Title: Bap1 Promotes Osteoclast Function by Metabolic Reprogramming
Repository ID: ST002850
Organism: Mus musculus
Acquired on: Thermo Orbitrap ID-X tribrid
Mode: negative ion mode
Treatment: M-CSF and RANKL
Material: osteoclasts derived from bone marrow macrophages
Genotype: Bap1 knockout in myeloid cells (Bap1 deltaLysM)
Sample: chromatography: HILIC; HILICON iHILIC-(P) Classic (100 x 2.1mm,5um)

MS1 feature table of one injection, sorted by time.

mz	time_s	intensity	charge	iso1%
155.071	57	2.0e4	-	-
243.124	57	1.7e4	-	-
135.945	57	1.4e4	-	-
153.092	57	1.1e4	-	-
154.087	57	1.1e4	-	-
132.929	59	3.7e4	-	-
187.098	59	3.6e4	-	-
95.980	59	3.6e4	-	-
207.012	59	2.5e4	-	-
404.150	59	2.3e4	-	-
93.035	59	2.3e4	-	-
245.140	59	1.7e4	-	-
213.113	59	1.6e4	-	-
738.504	61	3.8e4	1	49
790.532	61	3.7e4	-	-
183.103	61	3.4e4	-	-
189.113	61	3.2e4	-	-
762.506	61	3.0e4	1	56
720.495	61	2.9e4	-	-
772.526	61	2.9e4	-	-
740.327	61	2.7e4	-	-
187.134	61	2.6e4	-	-
137.024	61	2.4e4	-	-
724.522	61	2.3e4	-	-
199.098	61	2.1e4	-	-
742.540	61	1.4e4	-	-
231.124	61	1.4e4	-	-
173.118	62	3.3e4	-	-
746.504	62	3.0e4	-	-
131.071	62	2.7e4	-	-
173.082	62	2.2e4	-	-
155.082	62	2.1e4	-	-
156.013	62	1.7e4	-	-
196.984	62	1.4e4	-	-
127.015	62	1.4e4	-	-
203.092	62	1.2e4	-	-
218.986	62	1.1e4	-	-
102.056	62	1.0e4	-	-
164.035	62	9.3e3	-	-
736.493	62	8.9e3	-	-
